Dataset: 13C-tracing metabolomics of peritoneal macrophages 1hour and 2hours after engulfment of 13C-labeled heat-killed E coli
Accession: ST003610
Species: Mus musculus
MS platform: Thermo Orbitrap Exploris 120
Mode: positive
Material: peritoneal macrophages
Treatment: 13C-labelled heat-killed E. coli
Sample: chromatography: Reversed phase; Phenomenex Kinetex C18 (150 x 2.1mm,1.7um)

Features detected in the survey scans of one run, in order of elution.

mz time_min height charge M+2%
150.996 3.90 1.2e5 - -
96.011 3.90 8.7e4 - -
87.510 3.90 8.7e4 - -
160.970 3.90 7.8e4 - -
153.011 3.90 7.0e4 - -
131.035 3.91 2.8e5 - -
89.003 3.91 1.2e5 - -
250.972 3.91 9.9e4 - -
172.991 3.91 8.8e4 - -
102.509 3.91 8.6e4 - -
111.541 3.91 6.4e4 - -
89.505 3.91 6.8e5 - -
163.984 3.91 1.4e5 - -
191.001 3.91 1.2e5 - -
102.533 3.91 9.6e4 - -
153.993 3.91 6.5e4 - -
138.480 3.92 3.0e5 - -
175.012 3.92 1.2e5 - -
486.961 3.92 9.5e4 - -
173.958 3.92 7.8e4 - -
187.983 3.92 7.6e4 - -
221.994 3.92 7.0e4 - -
161.494 3.92 6.5e4 - -
131.035 3.92 2.7e5 - -
660.917 3.92 1.3e5 - -
101.012 3.92 1.3e5 - -
247.468 3.92 1.0e5 - -
118.017 3.92 7.8e4 - -
112.023 3.93 8.0e4 - -
264.943 3.93 7.9e4 - -
99.015 3.93 7.7e4 - -
117.530 3.93 2.1e5 - -
114.022 3.93 1.1e5 - -
173.958 3.93 7.7e4 - -
313.929 3.93 7.5e4 - -
111.549 3.93 7.3e4 - -
76.039 3.93 7.3e4 - -
166.983 3.93 5.6e4 - -
156.991 3.94 1.1e6 - -
138.980 3.94 9.3e4 - -
91.505 3.94 5.9e5 - -
69.994 3.94 1.2e5 - -
146.973 3.94 1.1e5 - -
181.995 3.94 1.1e5 - -
69.495 3.94 8.0e4 - -
135.970 3.94 7.7e4 - -
127.967 3.94 7.3e4 - -
82.022 3.95 1.1e5 - -
154.992 3.95 3.5e5 - -
163.990 3.96 2.2e5 - -
174.021 3.96 1.2e5 - -
215.980 3.96 7.7e4 - -
145.035 3.96 1.3e5 - -
182.990 3.96 1.2e5 - -
201.991 3.96 9.8e4 - -
78.500 3.96 7.8e4 - -
386.874 3.96 7.0e4 - -
312.943 3.96 7.0e4 - -
184.989 3.96 6.8e4 - -
241.217 3.96 6.0e4 - -
119.029 3.97 2.5e5 - -
170.469 3.97 1.0e5 - -
197.001 3.97 9.8e4 - -
154.475 3.97 8.5e4 - -
181.996 3.97 1.7e5 - -
154.986 3.97 1.4e5 - -
249.957 3.97 7.9e4 - -
190.967 3.97 7.5e4 - -
394.788 3.97 6.8e4 - -
227.983 3.97 4.3e5 - -
107.020 3.97 3.0e5 - -
98.016 3.97 2.1e5 - -
119.957 3.97 1.0e5 - -
278.897 3.97 7.5e4 - -
156.994 3.97 7.0e4 - -
204.967 3.98 4.4e5 - -
288.892 3.98 9.8e4 - -
214.004 3.98 7.0e4 - -
202.011 3.98 6.4e4 - -
141.995 3.98 5.4e4 - -
294.863 3.98 2.9e5 - -
163.990 3.98 2.0e5 - -
156.011 3.98 1.1e5 - -
300.921 3.98 1.1e5 - -
355.876 3.98 1.1e5 - -
137.964 3.98 5.6e4 - -
130.967 3.99 7.2e5 - -
242.035 3.99 2.5e5 - -
303.884 3.99 1.9e5 - -
167.982 3.99 1.1e5 - -
173.001 3.99 9.7e4 - -
89.003 3.99 7.7e4 - -
217.998 3.99 3.2e5 - -
89.011 3.99 1.6e5 - -
258.886 3.99 1.5e5 - -
182.991 3.99 1.5e5 - -
113.966 3.99 1.5e5 - -
202.016 3.99 1.0e5 - -
213.946 3.99 9.3e4 - -
183.021 3.99 6.7e4 - -
194.983 3.99 6.7e4 - -
172.959 3.99 5.8e4 - -
128.951 4.00 9.6e5 - -
152.995 4.00 9.4e5 - -
100.014 4.00 2.6e5 - -
396.903 4.00 2.5e5 - -
143.959 4.00 1.5e5 - -
770.900 4.00 1.0e5 - -
329.918 4.00 1.0e5 - -
138.980 4.00 9.4e4 - -
120.037 4.00 9.0e4 - -
167.986 4.00 7.6e4 - -
123.049 4.00 7.2e4 - -
248.902 4.00 5.7e4 - -
316.891 4.00 5.7e4 - -
92.522 4.00 5.3e4 - -
163.991 4.00 1.8e5 - -
174.977 4.00 1.1e5 - -
132.975 4.00 1.0e5 - -
125.536 4.00 1.0e5 - -
246.862 4.00 1.0e5 - -
173.960 4.00 9.6e4 - -
132.004 4.00 6.9e4 - -
163.491 4.00 6.3e4 - -
147.971 4.01 7.3e5 - -
156.966 4.01 5.3e5 - -
299.913 4.01 4.2e5 - -
96.961 4.01 1.8e5 - -
149.956 4.01 1.4e5 - -
131.035 4.01 1.3e5 - -
77.001 4.01 1.2e5 - -
83.038 4.01 1.1e5 - -
78.500 4.01 1.0e5 - -
426.218 4.01 6.1e4 - -
287.894 4.01 6.1e4 - -
201.008 4.01 9.7e5 - -
117.935 4.01 9.6e4 - -
250.973 4.01 7.6e4 - -
119.516 4.01 7.1e4 - -
172.996 4.01 7.1e4 - -
193.999 4.01 6.2e4 - -
203.971 4.01 5.7e4 - -
69.494 4.01 5.4e4 - -
98.016 4.01 2.4e5 - -
217.003 4.01 1.3e5 - -
182.980 4.01 1.2e5 - -
145.985 4.01 9.2e4 - -
133.927 4.01 8.5e4 - -
127.967 4.01 7.4e4 - -
127.457 4.01 6.8e4 - -
304.892 4.02 7.6e5 - -
276.897 4.02 5.8e5 - -
146.961 4.02 2.0e5 - -
197.993 4.02 1.8e5 - -
303.904 4.02 9.0e4 - -
69.495 4.02 7.2e4 - -
264.873 4.02 7.2e4 - -
279.857 4.02 6.1e4 - -
200.996 4.02 5.1e5 - -
160.973 4.02 1.1e5 - -
202.012 4.02 1.1e5 - -
249.939 4.02 1.0e5 - -
127.972 4.02 8.4e4 - -
138.495 4.02 8.2e4 - -
114.558 4.02 6.9e4 - -
130.979 4.02 6.1e4 - -
155.003 4.03 1.5e5 - -
133.975 4.03 1.3e5 - -
131.035 4.03 1.2e5 - -
101.012 4.03 1.1e5 - -
190.993 4.03 9.7e4 - -
363.790 4.03 8.8e4 - -
481.725 4.03 7.8e4 - -
186.993 4.03 6.3e4 - -
113.030 4.03 6.0e4 - -
235.960 4.03 5.8e4 - -
109.524 4.03 3.3e5 - -
149.940 4.03 1.2e5 - -
274.901 4.03 7.3e4 - -
126.956 4.03 6.4e4 - -
91.028 4.04 1.6e5 - -
275.889 4.04 9.2e4 - -
280.916 4.04 6.7e4 3 -
261.465 4.04 6.6e4 - -
154.992 4.04 3.2e5 - -
156.976 4.04 2.6e5 - -
100.011 4.04 2.3e5 - -
154.994 4.04 1.3e5 - -
100.932 4.04 9.3e4 - -
449.814 4.04 8.6e4 - -
175.977 4.04 7.8e4 - -
381.801 4.04 6.3e4 - -
145.930 4.04 6.1e4 - -
199.991 4.04 5.6e4 - -
148.977 4.05 5.7e5 - -
114.967 4.05 4.1e5 - -
296.860 4.05 1.1e5 - -
199.013 4.05 9.1e4 - -
125.536 4.05 8.0e4 - -
269.211 4.05 6.5e4 - -
404.816 4.05 2.1e5 - -
219.019 4.05 1.6e5 - -
67.996 4.05 1.3e5 - -
162.998 4.05 1.2e5 - -
154.986 4.05 1.1e5 - -
113.518 4.05 7.6e4 - -
101.012 4.05 7.5e4 - -
89.003 4.05 6.7e4 - -
114.972 4.06 1.5e5 - -
97.969 4.06 1.2e5 - -
110.523 4.06 2.3e5 - -
141.983 4.06 1.9e5 - -
91.009 4.06 1.1e5 - -
329.919 4.06 9.0e4 - -
417.847 4.06 6.5e4 - -
193.989 4.06 5.8e4 - -
130.533 4.06 9.3e5 - -
109.522 4.06 2.5e5 - -
148.018 4.06 9.7e4 - -
163.984 4.06 9.0e4 - -
69.994 4.06 7.0e4 - -
288.889 4.06 7.0e4 - -
97.992 4.06 6.6e4 - -
408.787 4.06 6.5e4 - -
426.218 4.06 6.2e4 - -
199.000 4.06 5.4e4 - -
199.181 4.06 5.3e4 - -
90.507 4.07 1.1e6 - -
302.896 4.07 1.0e5 - -
69.495 4.07 5.4e4 - -
200.991 4.07 1.5e5 - -
318.908 4.07 6.6e4 - -
394.788 4.07 5.8e4 - -
87.004 4.08 7.6e5 - -
91.505 4.08 4.2e5 - -
98.016 4.08 1.9e5 - -
78.999 4.08 1.3e5 - -
190.004 4.08 1.1e5 - -
131.035 4.08 1.0e5 - -
120.025 4.08 9.6e4 - -
78.500 4.08 8.6e4 - -
88.076 4.08 6.2e4 - -
127.972 4.08 6.1e4 - -
113.518 4.08 7.2e4 - -
109.516 4.08 7.2e4 - -
175.492 4.08 6.4e4 - -
174.957 4.08 6.0e4 - -
133.975 4.09 1.2e5 - -
101.012 4.09 1.0e5 - -
271.895 4.09 6.1e4 - -
119.957 4.09 5.9e4 - -
221.994 4.09 5.9e4 - -
125.536 4.09 5.8e4 - -
109.524 4.10 2.4e5 - -
99.516 4.10 1.1e5 - -
170.985 4.10 6.4e4 - -
69.495 4.10 6.2e4 - -
235.960 4.10 5.7e4 - -
100.014 4.10 2.4e5 - -
119.517 4.10 6.2e4 - -
96.515 4.10 6.0e4 - -
86.006 4.10 5.7e4 - -
154.486 4.10 5.4e4 - -
115.964 4.10 6.8e5 - -
143.959 4.10 1.3e5 - -
76.039 4.10 8.8e4 - -
163.491 4.10 6.9e4 - -
81.521 4.11 9.2e5 - -
91.505 4.11 4.5e5 - -
234.957 4.11 1.3e5 - -
78.500 4.11 7.8e4 - -
138.980 4.11 6.3e4 - -
112.967 4.11 5.9e4 - -
110.011 4.11 5.3e4 - -
91.027 4.11 1.1e5 - -
154.994 4.11 9.5e4 - -
288.893 4.11 7.0e4 - -
120.025 4.12 8.4e4 - -
110.009 4.12 7.2e4 - -
264.873 4.12 6.6e4 - -
173.960 4.12 6.1e4 - -
103.051 4.12 6.0e4 - -
102.533 4.12 5.4e4 - -
190.967 4.12 7.3e4 - -
177.980 4.13 1.4e5 - -
112.024 4.13 7.2e4 - -
163.984 4.13 6.0e4 - -
69.495 4.13 5.8e4 - -
96.011 4.13 5.3e4 - -
81.521 4.14 1.2e6 - -
94.547 4.14 6.9e4 - -
100.014 4.14 2.1e5 - -
193.930 4.14 1.1e5 - -
117.026 4.14 6.5e4 - -
91.028 4.15 1.6e5 - -
89.011 4.15 1.2e5 - -
97.969 4.15 9.6e4 - -
101.012 4.15 9.0e4 - -
173.030 4.15 7.1e4 - -
143.959 4.15 1.1e5 - -
120.026 4.15 7.4e4 - -
174.957 4.15 6.5e4 - -
202.012 4.15 5.8e4 - -
172.991 4.15 5.7e4 - -
184.986 4.16 1.0e6 - -
117.024 4.16 6.1e4 - -
115.964 4.16 6.0e5 - -
78.999 4.16 6.9e4 - -
114.961 4.16 6.5e4 - -
74.032 4.16 6.1e4 - -
195.993 4.17 5.8e5 - -
111.018 4.17 5.3e4 - -
90.507 4.18 1.0e6 - -
114.022 4.18 5.9e4 - -
156.991 4.18 4.9e5 - -
171.993 4.19 1.0e6 - -
74.531 4.19 5.7e4 - -
77.999 4.19 9.9e5 - -
100.014 4.19 2.0e5 - -
109.524 4.19 1.7e5 - -
68.993 4.20 9.3e5 - -
154.994 4.20 5.4e4 - -
133.975 4.20 8.9e4 - -
77.999 4.21 1.0e6 - -
101.012 4.21 8.1e4 - -
195.993 4.22 5.0e5 - -
120.026 4.22 6.0e4 - -
100.014 4.23 1.5e5 - -
109.522 4.23 1.1e5 - -
102.509 4.23 7.3e4 - -
100.510 4.24 1.0e6 - -
156.991 4.24 4.0e5 - -
171.993 4.24 8.4e5 - -
91.028 4.24 1.2e5 - -
77.999 4.25 8.7e5 - -
81.521 4.25 1.1e6 - -
100.510 4.25 1.0e6 - -
90.507 4.25 6.9e5 - -
184.986 4.25 6.8e5 - -
68.993 4.26 5.9e5 - -
110.519 4.26 2.2e5 - -
100.014 4.27 1.7e5 - -
82.537 4.28 6.6e5 - -
183.988 4.28 2.3e5 - -
77.999 4.28 7.7e5 - -
109.516 4.28 5.7e4 - -
88.509 4.28 8.7e5 - -
133.975 4.29 6.2e4 - -
186.956 4.29 1.1e6 - -
176.972 4.29 7.8e5 - -
119.029 4.30 7.9e4 - -
174.957 4.31 7.2e4 - -
202.078 4.32 8.8e5 - -
171.993 4.32 7.2e5 1 -
68.993 4.32 5.0e5 - -
119.086 4.32 2.1e5 - -
143.959 4.32 6.3e4 - -
81.521 4.33 1.0e6 - -
156.991 4.33 2.9e5 - -
91.505 4.33 2.5e5 - -
90.507 4.33 5.9e5 - -
195.993 4.34 3.2e5 - -
110.018 4.34 7.2e4 - -
101.012 4.34 6.9e4 - -
143.959 4.34 6.7e4 - -
186.956 4.34 1.0e6 - -
110.522 4.35 8.1e5 - -
109.023 4.35 6.0e5 - -
119.029 4.35 6.4e4 - -
101.012 4.35 7.2e4 - -
202.078 4.36 9.0e5 - -
195.993 4.36 3.5e5 - -
115.076 4.36 6.0e4 - -
77.999 4.37 6.3e5 - -
68.993 4.37 4.1e5 - -
181.996 4.37 9.4e4 - -
90.507 4.37 6.0e5 - -
70.013 4.38 2.1e5 - -
82.537 4.40 7.7e5 - -
171.993 4.40 5.8e5 - -
101.012 4.40 5.8e4 - -
159.969 4.41 8.1e5 - -
68.993 4.41 3.1e5 - -
195.993 4.41 3.2e5 - -
181.996 4.42 8.1e4 - -
100.510 4.43 8.6e5 - -
176.972 4.43 6.6e5 - -
115.964 4.43 2.3e5 - -
99.531 4.43 3.6e5 - -
181.996 4.43 6.8e4 - -
141.114 4.45 2.8e5 - -
70.013 4.45 2.3e5 - -
143.959 4.45 5.6e4 - -
156.991 4.45 1.7e5 - -
181.996 4.45 6.6e4 - -
90.507 4.46 5.8e5 - -
119.086 4.46 2.2e5 - -
68.993 4.47 3.2e5 - -
181.996 4.47 7.1e4 - -
100.510 4.48 8.5e5 - -
